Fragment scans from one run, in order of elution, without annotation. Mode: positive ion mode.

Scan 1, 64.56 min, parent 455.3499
209.1650 20
210.1682 19
226.1915 7
227.1949 7
336.2284 7
337.2317 21
418.3259 7
436.3363 100
437.3392 9
455.3493 89

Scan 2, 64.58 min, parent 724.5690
505.1017 12
506.1065 32
523.1122 37
524.1162 100
562.1235 24
563.1281 12
616.1689 9
679.4108 46
706.1492 9
707.0898 11

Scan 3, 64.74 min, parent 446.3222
233.1385 14
347.8489 33
353.1875 36
391.1429 28
401.1744 100
414.0796 15
428.0403 31
428.0955 30
429.0697 36
430.0887 46

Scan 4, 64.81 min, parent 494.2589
155.0706 15
241.1075 8
259.1180 49
277.1287 37
345.1551 63
363.1654 100
364.1690 7
431.1920 31
449.2025 59
450.2058 10

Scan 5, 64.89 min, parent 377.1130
321.0505 13
331.0712 18
349.0817 100
377.1130 75

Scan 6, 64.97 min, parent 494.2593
260.1208 10
345.1537 8
346.1574 21
363.1649 17
364.1682 45
432.1942 13
450.2049 41
467.0504 9
477.0707 9
477.1078 100

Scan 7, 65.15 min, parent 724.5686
336.2160 7
505.1061 14
506.1075 22
523.1149 39
524.1190 100
650.9021 9
679.4135 51
683.1334 7
706.1088 7
715.1381 7

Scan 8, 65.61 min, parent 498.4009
337.2144 27
354.2403 17
355.2240 15
382.2355 16
392.2463 16
454.3482 29
455.3244 14
480.9867 13
481.1102 47
481.3037 100

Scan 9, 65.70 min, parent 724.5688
505.1032 10
506.1035 25
523.1127 51
524.1163 100
592.6291 6
654.3087 6
679.4101 44
706.1030 6
706.4550 13
715.1123 7

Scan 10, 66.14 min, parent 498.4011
337.2140 26
354.2398 12
355.2237 12
382.2359 27
391.7436 13
454.3490 16
455.3246 19
463.2947 19
481.1076 23
481.3041 100

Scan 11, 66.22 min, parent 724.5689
350.0667 15
351.0714 14
505.1035 17
506.1087 33
523.1156 60
524.1194 100
616.1731 13
679.4155 46
706.4583 14
707.0956 13

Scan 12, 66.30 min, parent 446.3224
347.8495 28
353.1877 100
383.2059 16
391.1434 94
401.1746 82
414.0793 39
428.0400 14
428.0965 41
429.0698 25
430.0899 38

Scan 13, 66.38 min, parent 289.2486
120.0235 30
139.1243 24
205.1074 90
221.1028 36
224.9661 100
226.9632 79
244.1917 47
257.1499 30
261.9997 27
266.0133 24

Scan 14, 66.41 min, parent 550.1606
201.1023 100
350.0661 6
505.1032 10
532.1503 26

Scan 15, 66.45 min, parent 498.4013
453.3459 100
480.1075 19
480.1348 11
481.1046 7

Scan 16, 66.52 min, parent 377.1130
321.0505 13
331.0712 19
349.0817 100
377.1130 84

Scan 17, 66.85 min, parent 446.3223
347.8492 19
353.1877 86
391.1434 100
401.1747 56
414.0786 13
428.0428 10
428.0568 10
428.0971 14
429.0709 26
430.0903 11

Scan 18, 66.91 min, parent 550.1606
201.1031 100
532.1525 23

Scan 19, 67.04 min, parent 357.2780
268.9957 22
287.0061 15
312.1742 11
322.0347 100
323.0372 14
339.0615 27
339.2174 37
340.0450 12
347.7507 12
348.2402 11

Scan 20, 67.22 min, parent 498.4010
337.2117 30
382.2330 16
391.7434 9
454.1693 9
454.3464 23
455.3239 12
463.2903 15
480.9862 15
481.1010 27
481.3013 100

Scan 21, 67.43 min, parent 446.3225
297.1248 14
347.8499 12
353.1877 82
391.1436 100
401.1748 57
428.0599 15
428.0975 12
429.0710 30
429.2672 11
430.0890 35

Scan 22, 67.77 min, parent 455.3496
209.1649 21
210.1682 21
226.1914 7
227.1949 7
336.2282 8
337.2316 22
418.3258 8
436.3362 100
437.3392 9
455.3492 94

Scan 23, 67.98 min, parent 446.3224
233.1381 5
297.1245 13
335.0810 5
353.1876 81
383.2060 13
383.2432 4
391.1434 100
401.1746 41
429.0718 14
430.0906 5

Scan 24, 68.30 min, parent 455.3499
209.1649 23
210.1682 22
226.1914 8
227.1949 8
336.2284 9
337.2317 22
418.3259 8
436.3363 100
437.3391 11
455.3493 99

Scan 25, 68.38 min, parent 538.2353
251.1047 10
253.1016 9
271.0678 10
325.1415 14
327.1382 14
345.1043 11
363.1151 14
419.1412 18
437.1519 15
493.1782 100

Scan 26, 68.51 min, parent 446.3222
297.1255 12
353.1877 88
383.2446 9
391.1436 100
401.0765 13
401.1753 52
428.0421 10
429.0701 17
429.2702 17
430.0896 15

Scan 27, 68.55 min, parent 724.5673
350.0664 30
351.0701 11
505.1033 15
506.1062 26
523.1145 48
524.1176 100
679.4118 64
705.8319 11
706.1511 12
707.0900 18

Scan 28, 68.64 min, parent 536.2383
251.1047 25
325.1407 20
326.1455 23
418.1483 15
456.0953 22
492.1847 100
519.0013 21
519.0402 14
519.0819 37
519.1201 19

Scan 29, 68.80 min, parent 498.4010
337.2126 29
355.2240 15
382.2352 24
391.7446 11
454.3489 26
455.3231 13
463.2932 20
480.9885 14
481.1049 42
481.3041 100

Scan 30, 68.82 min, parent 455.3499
209.1649 25
210.1682 22
226.1914 7
227.1949 7
336.2283 8
337.2316 23
418.3258 8
436.3362 100
437.3393 11
455.3492 93

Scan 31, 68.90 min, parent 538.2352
251.1048 19
253.1016 18
325.1413 23
327.1382 23
363.1153 15
419.1414 22
437.1519 15
493.1782 100
506.1068 14
520.1193 9

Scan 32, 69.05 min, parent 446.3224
281.1020 6
297.1252 8
353.1876 69
383.2067 17
383.2433 8
391.1433 71
401.0749 11
401.1586 100
429.0702 15
429.2691 10

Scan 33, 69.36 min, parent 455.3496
209.1649 22
210.1682 20
226.1914 8
227.1949 7
336.2284 7
337.2316 22
418.3258 7
436.3363 100
437.3392 10
455.3493 89

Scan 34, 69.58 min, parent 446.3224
233.1379 15
353.1873 100
365.2328 9
383.2430 9
391.1435 82
401.0766 17
401.1754 62
429.0709 35
429.2704 9
430.0891 10

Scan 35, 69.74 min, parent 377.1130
321.0505 12
331.0712 19
349.0818 100
377.1130 83

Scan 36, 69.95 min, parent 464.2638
209.1648 9
336.2280 7
337.2139 7
348.2262 8
354.2397 7
372.0981 6
382.2335 12
384.0737 6
447.2967 40
447.3329 100

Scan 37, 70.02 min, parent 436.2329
209.1662 30
210.1501 20
226.1927 49
228.1607 6
335.2464 8
336.2300 100
337.2335 8
417.3250 37
418.3279 4

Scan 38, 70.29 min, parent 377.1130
321.0505 12
331.0713 19
349.0818 100
377.1131 81

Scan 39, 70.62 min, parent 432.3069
267.1227 13
387.0894 9
387.1946 100
414.0800 17

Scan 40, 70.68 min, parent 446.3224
353.1876 34
383.0880 9
383.2081 15
383.2426 13
391.1431 19
401.0770 25
401.1742 100
429.0703 25
429.2841 10
430.0900 20

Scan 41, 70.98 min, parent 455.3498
209.1649 22
210.1682 21
226.1914 8
227.1949 7
336.2282 8
337.2315 22
418.3257 7
436.3362 100
437.3393 8
455.3493 96

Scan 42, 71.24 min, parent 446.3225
353.1878 31
365.2330 11
383.0872 9
383.2065 16
383.2437 15
391.1438 35
401.0766 45
401.1750 100
401.2165 11
429.0723 34

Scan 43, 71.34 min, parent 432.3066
267.1227 13
387.0897 9
387.1946 100
414.0797 12

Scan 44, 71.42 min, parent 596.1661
502.1046 34
503.1090 33
506.1062 37
517.0269 98
533.1927 38
550.1585 13
551.0062 16
551.1651 100
569.0952 20
577.1526 21

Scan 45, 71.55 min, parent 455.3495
209.1649 20
210.1681 18
226.1914 7
227.1949 6
336.2281 7
337.2316 21
418.3258 7
436.3362 100
437.3391 6
455.3493 87

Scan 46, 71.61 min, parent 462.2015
177.0677 11
215.1276 8
233.0937 16
241.0391 7
251.1045 48
269.0706 13
333.0864 7
343.1071 18
361.1178 14
417.1440 100

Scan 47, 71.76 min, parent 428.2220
141.0911 95
151.0335 28
165.0489 27
177.0492 40
179.0648 100
215.1279 33
221.0749 25
225.0703 23
235.0907 33
253.1013 24

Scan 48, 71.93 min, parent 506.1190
306.0773 6
384.0520 19
385.0554 5
412.0469 100
413.0504 39
413.1169 6
460.2877 10
461.1152 20
487.0949 60
488.0984 31

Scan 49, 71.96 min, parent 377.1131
321.0506 12
331.0712 18
349.0817 100
377.1130 70

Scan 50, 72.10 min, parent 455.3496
209.1649 19
210.1682 18
226.1914 7
227.1949 6
336.2282 7
337.2316 20
418.3258 7
436.3362 100
437.3393 5
455.3493 87

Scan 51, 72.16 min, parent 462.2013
185.0131 7
251.1045 18
255.0547 9
269.0706 29
287.0812 6
325.0968 7
343.1074 22
361.1179 13
417.1442 100
453.3423 6

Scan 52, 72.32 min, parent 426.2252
157.9637 5
256.8799 7
276.8065 6
313.3042 6
319.2067 5
333.0750 8
389.0955 6
395.8914 5
399.0610 18
409.1071 100

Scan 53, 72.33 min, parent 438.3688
210.1682 12
226.1913 26
227.1948 32
228.1982 16
337.2316 40
338.2343 91
339.2371 18
393.3109 100
412.0816 38
419.3285 39

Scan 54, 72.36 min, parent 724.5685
505.1037 17
506.1056 38
523.1132 45
524.1166 100
616.1723 22
679.4116 31
706.2006 8

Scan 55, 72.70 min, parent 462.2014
163.0520 5
175.0521 16
177.0677 100
233.0937 9
251.1045 20
269.0706 8
287.0812 10
343.1073 9
361.1178 19
417.1441 74

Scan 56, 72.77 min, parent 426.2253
141.0910 100
175.0518 25
177.0677 80
219.0780 33
223.0730 24
251.1050 29
380.0558 34
381.1672 27
398.0658 86
409.1071 47

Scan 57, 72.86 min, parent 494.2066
259.1189 7
345.1556 11
363.1662 20
393.0870 14
431.1928 5
449.0995 67
449.1507 100
449.2037 7
466.1057 6
476.1253 5

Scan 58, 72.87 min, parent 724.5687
505.1049 12
506.1086 33
523.1158 48
524.1192 100
616.1741 6
661.1736 6
679.4148 23
706.2071 6

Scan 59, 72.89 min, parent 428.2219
141.0910 11
179.0648 9
333.0759 10
399.0625 6
400.0473 8
409.1071 100
410.1105 37

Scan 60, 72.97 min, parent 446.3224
281.1186 4
298.2744 5
401.1743 19
410.2905 8
428.3004 100

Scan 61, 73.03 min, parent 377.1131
321.0505 12
331.0712 19
349.0817 100
377.1130 79

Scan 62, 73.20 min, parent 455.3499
209.1650 19
210.1682 17
226.1914 6
227.1949 6
336.2283 7
337.2316 19
418.3258 7
436.3363 100
437.3393 6
455.3493 81

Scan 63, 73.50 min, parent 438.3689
393.3106 11
394.1397 36
394.3145 100
412.0745 10
412.0966 18
421.2694 17
422.1133 22
422.1709 19

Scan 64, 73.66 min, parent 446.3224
298.2735 4
353.1866 6
391.1433 6
401.1751 15
410.2896 5
428.3005 100
429.0730 6

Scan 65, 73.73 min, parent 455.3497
209.1650 21
210.1682 20
226.1915 7
227.1950 7
336.2284 8
337.2317 22
418.3258 7
436.3364 100
437.3395 7
455.3494 95

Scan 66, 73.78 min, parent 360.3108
175.0023 38
279.2330 31
297.2067 52
297.2420 41
300.2832 29
331.9545 53
336.2139 33
342.2097 27
342.2993 29
350.7787 100

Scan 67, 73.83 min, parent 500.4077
261.3123 6
261.3193 6
419.2803 15
431.3755 7
437.2882 11
455.1175 100
455.1742 7
455.2492 9
455.3478 8
483.1065 6

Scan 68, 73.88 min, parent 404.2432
215.8059 5
274.9545 5
340.2213 8
341.2338 9
359.2423 16
370.2425 14
371.2435 12
372.2467 100
374.0947 17
389.1181 45

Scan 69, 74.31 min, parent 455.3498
209.1649 17
210.1682 16
226.1914 5
227.1949 5
336.2282 6
337.2316 17
418.3257 6
436.3362 100
455.3493 72

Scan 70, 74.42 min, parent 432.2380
387.1799 11
388.1836 100

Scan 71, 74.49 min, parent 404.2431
239.1180 6
340.2210 10
341.2324 10
341.2499 13
370.2420 7
371.2449 11
372.2466 100
386.0849 8
386.3268 15
404.2417 6

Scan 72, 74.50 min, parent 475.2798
278.3012 55
302.8719 53
388.1827 83
394.0346 56
430.1911 58
430.2752 100
431.9975 55
457.8704 55
466.2626 73
466.7712 75

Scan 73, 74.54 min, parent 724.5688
505.1042 8
506.1060 26
523.1130 54
524.1165 100
675.1519 6
678.9666 10
679.4108 34
683.1359 5
702.4057 6
715.1329 5

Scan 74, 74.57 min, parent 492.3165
159.1016 20
215.1277 37
233.1389 14
299.1856 23
373.2225 16
411.0834 11
429.2476 39
447.2059 100
447.2583 21
474.3687 12

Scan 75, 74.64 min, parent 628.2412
251.1047 44
269.0708 36
343.1074 54
417.1445 55
453.1210 29
509.1473 30
527.1574 23
583.1846 100
595.4069 24
599.8865 59

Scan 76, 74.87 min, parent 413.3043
368.0765 39
377.1131 10
385.0535 6
395.0660 37
395.1237 100
396.0697 7

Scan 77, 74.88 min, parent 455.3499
209.1649 18
210.1682 16
226.1914 6
227.1949 6
336.2283 6
337.2317 17
418.3258 6
436.3363 100
437.3393 4
455.3494 76

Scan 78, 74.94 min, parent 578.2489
209.0585 100
233.0950 32
257.1396 31
269.0718 41
293.1162 69
301.0615 46
367.1533 53
459.1568 97
515.1831 84
533.1935 80

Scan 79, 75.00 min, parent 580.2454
209.0575 63
211.0545 63
293.1148 38
303.0576 47
367.1512 35
419.1414 34
449.2019 39
461.1517 100
517.1775 81
535.1891 73

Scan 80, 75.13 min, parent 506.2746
306.0761 100
324.0866 9
384.0504 6
399.1338 17
412.0450 49
413.0483 20
413.1132 75
443.2633 8
487.0921 35
488.0959 13

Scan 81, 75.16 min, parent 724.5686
505.1023 12
506.1061 30
523.1132 41
524.1166 100
679.4104 36
706.1484 16
720.0026 5

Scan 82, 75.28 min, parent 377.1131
321.0504 12
331.0712 18
349.0817 100
377.1130 72

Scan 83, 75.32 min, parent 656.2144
555.1250 7
567.2106 10
568.2147 35
593.2119 4
611.1566 100
611.2276 5
633.8846 9
634.3866 6

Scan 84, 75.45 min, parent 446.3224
281.1028 19
353.1875 19
383.1484 24
383.2425 29
383.2811 11
391.1429 12
401.1759 40
428.3006 100
429.0700 15
446.3272 9

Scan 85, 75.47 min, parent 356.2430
175.0024 6
293.2114 8
311.1642 6
311.1852 100
311.2216 8
322.0343 4
338.2157 69
347.2512 5
347.2841 6
347.7415 6

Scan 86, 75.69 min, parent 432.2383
267.1227 17
281.1019 6
369.1697 6
387.1780 100
387.1987 36

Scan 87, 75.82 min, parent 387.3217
202.0499 6
281.1020 4
331.1304 14
337.2120 34
355.2227 31
369.2381 100
369.3113 18

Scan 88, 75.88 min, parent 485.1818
337.2122 39
354.2390 25
387.2646 18
440.1237 30
449.3129 54
467.0883 37
467.1906 37
467.3234 100
467.7567 18
468.1202 51

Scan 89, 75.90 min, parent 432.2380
320.9194 7
322.9156 5
370.1728 4
387.1797 10
388.1834 100

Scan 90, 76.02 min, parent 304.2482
174.0186 13
204.0444 31
220.0393 43
232.0394 88
233.0426 8
247.0502 9
248.0342 28
275.0451 100
276.0291 57
276.0487 29

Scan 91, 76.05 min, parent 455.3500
209.1650 19
210.1682 17
226.1915 6
227.1949 6
336.2284 6
337.2318 19
418.3260 6
436.3364 100
437.3393 8
455.3494 80

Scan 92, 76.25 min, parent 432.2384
249.1138 6
267.1244 44
281.1035 4
369.1721 8
387.1796 100
387.1994 67

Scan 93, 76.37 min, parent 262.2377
89.0215 31
118.9372 35
154.9546 34
161.8375 37
189.9470 37
191.0114 58
216.0804 60
225.2535 34
237.7365 36
239.1540 100

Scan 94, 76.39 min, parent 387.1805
331.1305 27
337.2121 32
355.2229 31
369.2382 100

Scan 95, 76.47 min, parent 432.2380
267.1227 35
268.1262 46
320.9191 31
322.9160 25
387.1963 18
388.1801 94
388.1996 100
415.0821 36
418.0869 18
419.0897 10

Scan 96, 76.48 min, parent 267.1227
113.0598 8
119.0492 27
131.0703 12
137.0598 9
244.0596 33
245.0576 11
249.1122 100
249.1845 7
253.0648 84

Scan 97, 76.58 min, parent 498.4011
406.7644 44
418.0782 5
428.7758 12
429.2789 21
454.1697 21
454.3461 15
476.8427 100
480.9859 20
481.1044 26
482.1068 7

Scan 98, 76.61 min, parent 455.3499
209.1649 17
210.1682 16
226.1914 5
227.1948 5
336.2283 6
337.2315 17
418.3259 6
436.3362 100
455.3495 65

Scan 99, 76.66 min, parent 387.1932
331.1321 51
332.1354 100
355.2245 6
369.2401 21
370.2436 13

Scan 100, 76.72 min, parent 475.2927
331.1225 8
336.1922 5
385.2285 7
387.1939 34
388.1969 100
393.3025 8
430.2716 6
457.1026 5
466.2668 11
471.9075 5

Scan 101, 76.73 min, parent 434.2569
388.1964 15
389.1990 100
434.2589 6

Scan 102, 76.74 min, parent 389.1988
331.1218 5
332.1340 33
333.1362 100
339.2189 6
356.2245 5
357.2290 11
370.2422 19
371.2444 39

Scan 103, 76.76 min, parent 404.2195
276.8975 5
301.0983 5
324.2188 7
331.1236 10
340.2203 12
341.2502 14
359.1761 9
372.2468 100
386.0866 15
395.2784 6

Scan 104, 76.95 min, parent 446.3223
281.1017 15
383.1499 14
383.2429 41
391.1418 19
401.1731 100
401.2174 28
428.3010 21
429.0703 22
429.2691 17
437.0941 16

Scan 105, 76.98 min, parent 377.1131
321.0506 13
331.0713 19
349.0818 100
377.1131 82

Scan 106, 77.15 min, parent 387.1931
331.1304 95
337.2120 31
355.2229 30
369.2383 100

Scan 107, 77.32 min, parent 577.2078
377.1129 41
514.3066 6
523.1130 18
532.0804 87
532.1514 100
549.1490 12
554.9204 13
559.0742 11
559.1382 17
559.1997 9

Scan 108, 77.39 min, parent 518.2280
177.0686 15
185.0139 6
219.0795 7
233.0950 36
241.0406 8
269.0718 6
311.0825 9
439.1185 100
440.1223 22
488.0792 15

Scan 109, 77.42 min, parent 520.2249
177.0677 17
233.0939 41
235.0910 32
243.0364 20
271.0677 17
313.0781 21
439.1161 100
440.1197 23
476.1456 18
503.0872 39

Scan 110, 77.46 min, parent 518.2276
175.0527 16
177.0684 40
219.0794 17
233.0949 100
234.0982 17
235.0918 18
241.0401 24
269.0719 18
311.0824 24
439.1178 46

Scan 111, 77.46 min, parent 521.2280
179.0652 18
233.0948 42
235.0918 38
243.0381 17
271.0687 20
313.0792 20
439.1177 100
440.1216 45
503.0885 50
503.3963 24

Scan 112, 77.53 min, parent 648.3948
227.1294 14
397.2247 47
398.2283 10
415.2354 67
416.2390 15
549.3098 14
567.3201 100
568.3238 34
585.3307 49
586.3342 17

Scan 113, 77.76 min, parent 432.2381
263.0957 7
267.1228 75
268.1263 100
320.9189 26
322.9164 14
370.1736 18
387.1787 9
388.1811 98
388.2008 58
415.0823 23

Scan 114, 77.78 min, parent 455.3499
209.1650 18
210.1682 16
226.1915 6
227.1949 6
336.2283 7
337.2317 18
418.3260 6
436.3364 100
437.3394 5
455.3495 77

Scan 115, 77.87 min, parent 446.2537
210.0976 5
237.2212 5
298.2737 12
311.2583 9
383.1488 7
383.2425 11
383.2800 16
401.1962 100
410.2898 15
428.3007 85

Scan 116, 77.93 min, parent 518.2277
177.0684 36
233.0948 93
241.0401 26
269.0718 36
311.0826 33
439.1179 100
440.1217 27
473.0997 49
473.2213 31
473.2981 24

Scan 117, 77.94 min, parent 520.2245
233.0947 29
235.0918 23
243.0370 15
271.0686 16
313.0794 16
439.1180 100
440.1226 15
457.2809 10
475.2037 17
503.0876 15

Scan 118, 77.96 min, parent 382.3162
103.0753 100
175.1328 32
243.0638 66
337.1903 4
337.2582 7
350.0659 20
364.0814 14

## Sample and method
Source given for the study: environmental samples
Acquired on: LTQ Orbitrap Velos Pro
This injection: microcosm type: biotic; treatment: DBNPA biocide; time: day 0; health: hydraulic fracturing impacted; material: stream water; setting: Alex Branch stream
Data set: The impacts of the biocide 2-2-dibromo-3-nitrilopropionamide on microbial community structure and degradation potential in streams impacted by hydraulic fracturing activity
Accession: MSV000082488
